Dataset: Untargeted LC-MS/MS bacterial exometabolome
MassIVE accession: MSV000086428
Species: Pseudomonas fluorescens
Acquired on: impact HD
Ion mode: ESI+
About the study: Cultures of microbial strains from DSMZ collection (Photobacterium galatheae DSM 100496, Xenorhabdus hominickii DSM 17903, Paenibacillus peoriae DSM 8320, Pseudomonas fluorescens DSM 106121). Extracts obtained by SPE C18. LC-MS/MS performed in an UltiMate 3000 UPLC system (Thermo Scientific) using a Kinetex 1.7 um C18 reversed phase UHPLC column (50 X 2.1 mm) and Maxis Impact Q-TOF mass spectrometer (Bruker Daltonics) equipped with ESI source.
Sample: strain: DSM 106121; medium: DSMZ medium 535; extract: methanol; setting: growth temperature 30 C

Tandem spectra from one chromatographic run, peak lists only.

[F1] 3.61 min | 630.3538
mz	I
229.132	100
187.080	24
230.135	13
215.078	8
70.014	6
110.030	5
251.130	4
571.272	3
458.184	3
183.121	3
461.280	2
344.132	2
188.082	2
608.312	2
223.131	2

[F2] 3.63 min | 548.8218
mz	I
473.271	100
296.181	46
376.213	34
197.101	33
474.274	29
255.093	27
395.256	27
525.301	27
169.103	22
217.109	21
230.091	20
245.107	20
279.152	19
70.014	18
229.132	18
374.150	17
507.289	16
533.234	15
120.041	15
283.090	15
140.035	14
409.200	14
185.064	14
202.092	14
342.169	13
508.277	12
361.204	11
212.078	11

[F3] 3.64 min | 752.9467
mz	I
360.180	100
263.120	24
361.184	23
255.092	7
229.132	6
473.271	6
283.089	6
751.438	5
264.123	5
638.353	3
459.254	3
362.186	3
474.274	3
211.119	3
397.237	2
380.150	2
195.086	2
496.309	2

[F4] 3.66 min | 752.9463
mz	I
360.180	100
263.120	25
361.184	24
751.438	6
264.122	4
229.131	4
362.186	3
473.271	3
638.350	3
459.256	3
255.092	3
211.119	3
197.102	2

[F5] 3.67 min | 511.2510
mz	I
227.095	100
255.093	92
283.090	19
256.097	15
228.098	15
229.131	10
130.027	9
70.014	5
284.094	3
410.187	3
120.042	3
268.055	3
183.122	3
229.102	2
425.206	2

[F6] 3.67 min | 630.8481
mz	I
229.132	100
187.080	25
230.135	12
245.092	9
215.078	9
70.014	6
110.030	5
251.130	5
263.120	5
183.121	4
608.306	4
473.271	3
461.282	3
211.118	3
360.181	2
340.150	2
344.134	2
188.082	2
479.258	2
453.239	2
583.323	2

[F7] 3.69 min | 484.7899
mz	I
397.235	100
298.160	65
70.014	33
296.180	27
132.065	26
398.238	23
120.041	23
297.172	22
197.102	21
473.271	19
199.081	19
395.256	18
279.152	18
369.239	17
468.315	16
169.103	15
86.050	14
171.083	13
342.168	13
376.215	12
478.298	12
217.110	11
280.150	11
299.165	10
245.107	9
72.031	6
474.273	6
379.225	5

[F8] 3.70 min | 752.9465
mz	I
360.180	100
263.120	25
361.183	24
751.438	6
264.122	4
229.132	4
427.248	4
459.255	4
211.119	4
638.351	3
362.186	3
195.085	3
197.102	3
183.120	2
70.013	2
244.109	2
308.181	2

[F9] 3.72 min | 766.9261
mz	I
344.169	100
508.273	97
409.200	81
583.324	74
607.345	39
381.203	34
509.276	28
227.079	25
584.328	25
480.277	25
310.125	22
169.103	20
345.173	19
410.202	18
455.259	17
360.180	15
608.349	13
342.168	12
296.180	10
682.396	9
199.081	9
229.131	9
229.096	9
555.328	9
707.895	8
707.393	8
473.270	7
481.280	7

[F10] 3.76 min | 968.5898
mz	I
473.271	100
474.274	29
496.309	27
397.236	23
968.591	21
298.161	10
497.313	8
572.343	7
398.239	5
475.276	5
468.312	5
593.366	4
376.214	4
296.183	3
478.298	3
197.101	3
360.180	3
344.170	3
369.240	3
395.256	3
199.081	2

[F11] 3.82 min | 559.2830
mz	I
559.283	100
502.739	71
503.240	40
429.202	24
480.728	20
479.734	19
503.742	16
407.189	13
396.694	12
120.041	11
537.269	11
457.723	10
481.227	10
453.239	10
429.701	9
480.237	9
86.049	9
493.734	8
407.688	6
537.772	6
420.197	6
453.742	5
229.132	5
550.279	5
458.224	5
494.236	4
397.193	4
481.729	4

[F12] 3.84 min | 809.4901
mz	I
473.271	100
474.274	29
376.213	9
342.169	6
751.438	6
475.277	5
360.180	5
572.344	5
573.349	4
638.353	3
245.107	3
752.441	2
279.152	2
377.216	2
211.120	2
314.171	2

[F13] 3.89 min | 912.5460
mz	I
540.335	100
308.124	84
270.188	63
526.321	56
469.299	53
344.167	45
696.433	44
639.409	44
588.304	36
271.121	33
473.271	31
217.095	31
200.077	28
229.131	28
625.395	28
242.190	27
541.339	22
427.222	22
309.128	20
341.231	19
370.198	18
710.447	18
697.427	18
470.296	14
360.178	14
643.343	13
455.275	12
527.326	12

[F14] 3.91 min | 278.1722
mz	I
191.058	100
233.110	83
117.030	71
218.085	69
105.027	59
205.075	58
91.008	46
155.053	39
278.172	39
179.056	35
204.066	32
178.048	26
203.059	26
129.033	24
192.063	24
193.073	17
234.114	15
115.014	13
217.076	12
141.034	10
219.089	9
206.078	7
118.033	6
84.034	6
231.094	5
190.050	5
207.089	5
103.011	4

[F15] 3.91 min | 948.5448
mz	I
948.545	100
540.333	2
229.132	2
847.497	2
473.270	2
245.090	1
886.548	1
639.403	1
344.168	1
270.189	1
469.295	1
710.444	1
848.501	1
904.516	1
217.097	1
792.358	1
244.108	1
930.538	1
489.233	1
920.479	1
360.182	1
887.552	1
200.077	1
295.132	1
931.526	1
820.418	1
541.337	1
326.192	1

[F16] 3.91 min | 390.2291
mz	I
188.115	100
132.044	44
277.137	39
120.041	23
231.126	17
189.118	16
245.144	14
278.142	7
133.048	6
105.028	5
273.141	4
130.026	4
110.031	4
148.989	4
143.050	3
246.148	3
232.133	3
217.147	3
129.064	3
86.050	3
171.086	2
70.014	2
131.036	2
244.148	2
390.229	2
129.033	2

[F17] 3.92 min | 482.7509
mz	I
451.750	100
432.225	99
482.751	79
432.727	47
452.251	43
325.171	38
360.690	34
387.686	28
473.744	18
452.750	15
433.229	15
325.674	15
423.218	11
423.718	11
361.192	11
378.680	11
338.677	10
443.237	9
460.740	9
368.157	8
70.014	8
433.733	8
383.695	8
474.248	8
242.189	8
374.689	7
368.663	7
72.030	7

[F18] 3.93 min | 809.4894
mz	I
473.271	100
474.274	30
376.213	10
342.168	6
475.277	6
751.439	6
572.344	4
360.180	4
245.107	3
573.348	3
638.351	3
279.151	2
120.042	2
211.119	2
217.109	2
752.441	2
377.215	2

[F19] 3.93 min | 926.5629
mz	I
540.337	100
639.408	63
710.448	59
469.297	40
270.187	40
541.339	30
217.094	24
711.451	23
271.122	22
370.198	22
640.411	21
441.238	17
200.077	17
242.190	12
341.231	12
470.298	12
358.259	10
459.252	8
353.173	7
299.155	7
371.200	7
271.191	6
523.313	6
342.165	6
712.450	5
586.318	5
344.170	5
542.342	5

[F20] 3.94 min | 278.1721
mz	I
191.058	100
233.110	91
218.084	75
117.030	75
105.027	66
205.075	60
91.008	51
278.172	43
155.052	43
179.056	39
204.066	33
178.048	32
192.063	29
129.032	26
203.059	25
193.073	16
234.113	15
115.015	11
217.075	11
206.079	10
141.035	9
219.088	8
84.033	8
118.033	8
98.931	6
156.056	6
231.093	5
116.945	5

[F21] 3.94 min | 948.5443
mz	I
948.546	100
229.132	8
473.272	4
344.168	4
360.182	3
183.119	3
314.153	2
227.082	2
245.095	2
70.014	2
244.110	2
847.494	2
583.319	2
734.450	2
886.557	2
594.329	1
848.489	1
230.091	1
792.367	1
337.212	1
169.104	1
86.051	1
326.191	1
887.546	1
930.543	1
342.170	1
428.208	1
474.277	1

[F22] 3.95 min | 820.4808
mz	I
473.271	100
474.275	29
763.939	15
764.440	12
211.120	10
376.211	10
820.478	8
183.120	8
764.941	8
342.168	7
360.181	6
475.278	5
572.345	5
751.443	5
495.253	4
229.130	3
245.104	3
244.108	3
70.013	3
314.171	2
308.184	2
377.219	2
279.153	2
120.042	2
573.348	2
86.049	2
650.388	2
197.101	2

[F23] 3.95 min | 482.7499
mz	I
432.224	100
451.748	96
482.752	66
432.730	59
452.253	56
324.064	53
325.169	48
481.205	33
360.693	30
273.013	28
110.029	28
120.041	26
70.014	26
378.682	25
229.135	23
129.063	23
366.134	20
144.009	20
361.191	19
217.113	18
325.073	17
254.112	17
116.031	16
72.031	15
86.048	15
153.070	14
368.163	14
325.672	13

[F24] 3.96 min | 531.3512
mz	I
531.351	100
235.096	45
236.099	6
513.340	5
229.132	4
110.029	2
135.080	2
514.344	2
207.099	2
162.070	1
406.298	1
155.049	1
166.030	1
127.049	1
462.291	1
153.093	1
279.213	1

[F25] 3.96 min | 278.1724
mz	I
191.058	100
233.109	71
218.085	63
117.030	62
205.075	57
105.027	53
91.008	47
155.053	38
179.056	34
204.067	31
192.064	31
278.172	30
178.049	28
203.060	27
129.032	25
193.073	16
234.115	16
219.087	13
217.076	11
115.014	11
98.932	10
206.079	9
141.035	8
116.945	7
84.033	7
156.057	6
134.959	6
106.030	6

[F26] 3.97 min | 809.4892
mz	I
473.270	100
474.275	27
376.213	11
342.169	9
360.181	6
475.279	6
572.344	5
229.132	5
751.438	5
244.110	4
573.352	4
211.119	3
638.353	3
245.102	3
279.153	3
217.108	3
195.086	3
183.121	3
120.041	2
70.013	2
752.436	2
523.811	2

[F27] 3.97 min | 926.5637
mz	I
540.338	100
639.411	63
710.451	58
270.189	49
469.298	34
344.170	34
473.274	31
217.093	31
370.199	30
229.132	29
541.340	28
640.413	21
271.122	20
711.449	19
200.076	16
441.239	15
923.014	13
470.298	13
183.120	12
244.107	12
230.093	12
136.038	11
554.346	11
299.159	10
383.221	10
341.231	9
459.247	9
86.049	9

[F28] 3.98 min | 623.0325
mz	I
623.033	100
540.004	73
477.984	27
558.014	26
393.959	16
475.989	15
455.981	14
415.966	11
229.131	9
413.966	9
541.005	7
331.940	6
351.946	5
457.979	5
144.009	5
183.120	5
289.925	4
211.117	4
353.941	3

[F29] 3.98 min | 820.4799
mz	I
473.271	100
474.275	25
244.110	15
229.132	12
763.942	10
183.121	10
211.120	10
360.185	9
764.443	7
342.171	6
376.209	6
751.440	6
764.940	6
86.050	6
245.108	6
820.476	4
440.242	4
817.443	4
475.277	3
70.013	3
230.092	3
572.342	3
197.100	3
361.181	3
169.101	3
384.186	2
195.085	2
752.452	2

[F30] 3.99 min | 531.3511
mz	I
531.351	100
235.097	47
236.100	6
513.340	5
110.029	2
514.343	2
135.080	2
207.099	2
406.298	1
166.030	1
153.094	1
229.132	1

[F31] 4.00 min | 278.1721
mz	I
191.058	100
233.110	100
218.085	78
117.030	69
105.028	64
155.053	56
205.075	51
91.008	46
179.056	46
278.172	39
204.066	38
192.062	35
178.048	31
203.059	30
129.031	21
193.071	18
234.115	16
115.014	15
156.056	11
217.077	10
219.088	10
180.060	10
118.034	10
84.033	9
116.946	8
194.973	7
103.012	6
141.033	6

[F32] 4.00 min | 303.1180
mz	I
144.009	100
245.084	47
227.072	14
203.034	12
263.096	11
145.012	9
189.016	9
207.029	9
246.088	6
171.003	6
221.045	6
185.019	5
209.059	4
193.011	4
152.987	2

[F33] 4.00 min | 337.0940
mz	I
144.009	100
110.030	21
245.085	15
337.091	14
145.013	6
244.146	6
292.969	5
120.040	5
84.032	4
130.050	4
185.018	4
221.044	4
203.034	4
197.072	4
207.027	4
179.055	4
227.072	3
70.014	3
263.097	3
147.079	3
111.030	3
227.112	3
174.999	2
245.025	2
69.017	2
116.028	2
231.120	2
222.096	2

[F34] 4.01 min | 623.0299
mz	I
623.032	100
540.003	80
477.983	27
558.014	22
285.081	21
303.093	17
475.988	14
393.962	14
455.983	12
273.115	10
413.966	10
415.963	10
541.007	9
211.119	8
183.121	8
331.940	7
301.113	7
229.131	5
455.224	4
457.973	4
411.974	4
289.926	4

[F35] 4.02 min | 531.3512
mz	I
531.352	100
235.097	48
236.100	6
513.340	5
229.132	3
110.030	3
135.079	2
514.346	2
207.098	2
166.030	1
406.297	1
70.014	1
155.048	1
153.094	1

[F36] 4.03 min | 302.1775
mz	I
144.009	100
245.085	56
263.097	17
227.072	17
203.033	16
189.015	15
145.012	9
246.089	7
221.046	6
207.028	5
209.058	5
185.020	4
221.083	3
171.000	3
135.081	3
153.093	3
264.100	2
159.988	2

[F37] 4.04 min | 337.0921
mz	I
144.009	100
110.030	42
337.094	23
130.028	14
129.066	10
158.025	9
84.033	8
245.087	8
213.112	8
145.012	7
244.140	7
227.074	5
184.132	4
116.027	4
182.053	4
259.126	4
98.930	4
169.046	4
215.957	4
216.026	4
157.046	4
156.009	4
237.075	4
330.137	4
122.033	4
132.044	4
219.102	4
249.156	4

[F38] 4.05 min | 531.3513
mz	I
531.351	100
235.097	50
236.100	6
229.131	6
513.342	6
110.030	3
155.048	2
514.342	2
207.098	2
166.029	2
127.048	2
237.108	1
135.080	1
406.299	1
70.014	1
230.134	1

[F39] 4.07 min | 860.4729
mz	I
229.132	100
860.470	57
422.174	56
309.082	54
439.285	49
632.322	41
281.085	33
423.176	22
394.179	19
230.136	19
440.287	18
376.188	18
519.230	15
633.321	14
211.120	14
604.325	10
183.121	9
310.085	9
360.180	9
520.237	7
282.089	6
473.272	6
552.377	5
342.221	5
233.090	4
244.109	4
110.031	4
424.185	4

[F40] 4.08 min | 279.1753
mz	I
191.058	100
117.030	87
91.009	84
218.086	79
233.109	71
105.027	69
98.931	56
205.075	52
155.052	43
279.178	42
194.974	40
179.055	37
134.960	36
178.049	33
129.031	33
203.059	33
152.973	26
116.944	24
192.063	22
201.018	20
234.115	19
204.068	19
219.089	19
212.985	17
217.074	17
141.034	16
193.075	14
115.014	13

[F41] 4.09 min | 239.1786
mz	I
93.024	100
91.008	57
107.043	38
79.005	38
105.027	35
163.117	30
147.082	22
133.064	19
121.062	18
98.931	17
116.946	15
95.040	13
81.021	12
134.960	12
95.005	11
105.002	10
119.046	9
152.972	8
131.047	6
161.102	6
203.153	5
67.003	5
109.060	5
99.000	5
94.028	5
92.012	5
108.046	4
164.119	4

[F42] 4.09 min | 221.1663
mz	I
208.988	100
91.009	91
93.025	71
105.028	65
79.005	61
107.043	43
160.970	42
98.930	41
95.040	35
119.045	31
94.030	29
190.973	24
116.945	24
105.003	23
169.001	21
121.063	20
133.062	19
147.082	14
163.114	11
152.972	11
134.962	10
171.002	10
73.000	9
92.012	9
150.989	9
145.071	9
129.034	8
70.998	8

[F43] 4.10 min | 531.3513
mz	I
279.176	100
531.352	76
235.097	35
229.132	14
155.049	6
236.100	4
110.029	4
127.048	4
280.178	4
513.338	3
70.013	2

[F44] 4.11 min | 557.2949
mz	I
263.120	100
360.180	73
70.014	37
295.146	36
361.183	22
301.058	16
264.120	12
244.106	12
110.030	11
170.084	9
229.130	9
296.153	7
279.178	7
86.050	7
72.030	6
245.109	6
217.102	6
129.065	6
126.016	5
211.118	5
141.069	5
299.111	5
167.083	4
169.103	4
244.145	4
302.065	4
71.017	4
326.084	4

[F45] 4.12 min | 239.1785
mz	I
93.025	100
91.008	74
98.931	70
107.043	48
79.005	47
116.945	40
105.028	40
134.960	30
133.065	30
152.973	26
147.083	21
121.062	18
163.117	14
95.041	11
119.046	11
81.023	10
203.156	10
105.000	8
92.011	8
131.048	8
135.081	6
161.099	5
164.121	5
194.975	5
71.900	5
67.001	5
204.159	5
69.018	4

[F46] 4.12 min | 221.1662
mz	I
208.987	100
93.026	54
98.931	50
91.007	44
207.004	41
160.970	40
105.028	37
107.044	37
145.942	30
152.973	30
133.064	29
134.959	28
79.006	27
190.975	27
110.031	22
163.118	22
144.007	18
95.039	17
116.946	16
208.008	16
99.933	15
122.068	14
101.905	14
109.059	14
217.048	12
196.948	12
131.044	12
194.969	11

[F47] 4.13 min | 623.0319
mz	I
623.032	100
540.003	72
477.985	26
558.014	25
455.982	14
393.961	13
475.987	13
229.132	12
415.961	10
413.970	9
541.005	8
331.939	7
365.126	7
351.949	5
457.977	4
281.131	4

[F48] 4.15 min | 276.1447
mz	I
104.010	100
150.024	92
132.994	92
98.931	63
134.960	39
228.138	37
194.972	36
116.946	31
218.085	20
105.028	20
152.973	20
91.008	19
102.013	19
152.111	18
233.113	18
117.030	16
204.066	15
191.057	14
182.125	14
176.959	13
205.076	13
155.053	12
212.990	12
192.063	11
110.028	11
201.019	11
120.044	8
178.046	8

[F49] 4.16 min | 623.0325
mz	I
623.031	100
540.003	72
477.984	29
558.015	27
475.988	14
393.960	14
455.981	12
413.969	10
415.964	10
541.004	8
365.125	6
331.939	5
351.947	4
229.130	4
457.979	4
395.959	4

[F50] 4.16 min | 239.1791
mz	I
98.931	100
93.025	82
134.960	54
91.010	50
107.044	45
116.945	45
152.974	38
79.005	34
121.062	31
163.117	25
105.028	24
147.082	15
133.066	12
119.046	9
81.022	8
194.974	8
80.009	8
212.983	7
105.002	7
95.044	6
156.045	6
164.115	6
80.986	5
176.956	5
135.044	5
67.003	4
161.099	4
95.005	4

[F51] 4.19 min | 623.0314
mz	I
623.032	100
540.003	73
477.985	31
558.015	27
475.987	16
393.963	14
455.981	11
413.968	10
541.009	10
415.966	8
331.939	6
351.948	5
457.974	5
291.924	4
289.929	4
